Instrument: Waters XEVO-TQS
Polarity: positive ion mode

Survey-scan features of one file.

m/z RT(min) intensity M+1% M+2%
166.946 18.02 4.9e6 - -
210.087 18.02 4.8e6 - -
275.952 18.02 4.7e6 - -
276.080 18.08 4.7e6 - -
127.196 18.08 4.7e6 - -
125.852 18.13 5.1e6 - -
193.125 18.13 4.9e6 - -
126.172 18.23 5.0e6 - -
304.755 18.23 4.9e6 - -
131.677 18.29 9.0e6 - -
275.184 18.29 6.4e6 - -
337.144 18.29 5.4e6 - -
164.833 18.29 4.9e6 - -
363.771 18.29 4.8e6 - -
60.116 18.29 4.5e6 - -
170.914 18.34 4.9e6 - -
132.253 18.39 8.8e6 - -
136.350 18.39 5.5e6 - -
125.340 18.39 4.8e6 - -
337.848 18.39 4.6e6 - -
312.949 18.39 4.5e6 - -
338.296 18.44 5.9e6 - -
338.168 18.44 4.6e6 - -
147.167 18.44 4.5e6 - -
125.084 18.50 9.1e6 - -
275.056 18.50 7.8e6 - -
337.976 18.50 4.9e6 - -
132.317 18.55 7.6e6 - -
338.040 18.55 5.2e6 - -
195.173 18.55 4.6e6 - -
194.789 18.55 4.6e6 - -
283.057 18.55 4.5e6 - -
345.593 18.60 5.7e6 - -
274.608 18.60 4.9e6 - -
151.904 18.60 4.6e6 - -
135.902 18.66 1.2e7 - -
149.663 18.71 8.2e6 - -
131.805 18.76 9.4e6 - -
150.239 18.76 8.5e6 - -
346.105 18.76 8.2e6 - -
124.700 18.76 7.8e6 - -
207.079 18.76 4.6e6 - -
136.222 18.81 1.2e7 - -
223.849 18.81 5.3e6 - -
223.913 18.81 5.1e6 - -
295.218 18.81 4.6e6 - -
131.869 18.87 1.2e7 - -
166.818 18.87 5.0e6 - -
162.849 18.87 4.5e6 - -
150.367 18.87 4.5e6 - -
132.125 18.92 1.1e7 - -
131.997 18.92 1.1e7 - -
132.061 18.92 1.0e7 - -
195.109 18.92 5.4e6 - -
191.013 18.92 4.5e6 - -
148.959 18.97 5.2e6 - -
146.591 18.97 4.8e6 - -
110.042 18.97 4.7e6 - -
150.047 19.02 1.1e7 - -
125.212 19.02 8.8e6 - -
194.853 19.02 6.0e6 - -
279.280 19.02 5.5e6 - -
238.955 19.02 5.3e6 - -
145.887 19.02 4.9e6 - -
135.966 19.08 1.3e7 - -
135.646 19.08 1.0e7 - -
132.189 19.08 1.0e7 - -
150.175 19.08 8.6e6 - -
135.582 19.08 8.3e6 - -
279.216 19.08 6.9e6 - -
363.835 19.08 5.4e6 - -
364.091 19.08 5.1e6 - -
206.823 19.08 4.7e6 - -
127.196 19.08 4.4e6 - -
124.956 19.13 1.0e7 - -
346.297 19.13 6.7e6 - -
194.981 19.13 5.7e6 - -
192.997 19.13 5.6e6 - -
304.948 19.13 5.4e6 - -
211.239 19.13 4.7e6 - -
274.992 19.18 8.0e6 - -
313.077 19.18 6.0e6 - -
60.180 19.18 4.9e6 - -
123.996 19.24 1.8e7 - -
136.158 19.24 1.2e7 - -
125.148 19.24 8.9e6 - -
136.286 19.24 8.5e6 - -
195.045 19.24 5.7e6 - -
59.988 19.24 4.9e6 - -
136.094 19.29 1.3e7 - -
150.303 19.29 6.9e6 - -
242.667 19.29 5.8e6 - -
125.980 19.29 5.5e6 - -
364.027 19.29 5.1e6 - -
151.968 19.29 4.9e6 - -
149.087 19.29 4.8e6 - -
136.030 19.34 1.5e7 - -
149.983 19.34 1.2e7 - -
149.919 19.34 1.0e7 - -
131.741 19.34 1.0e7 - -
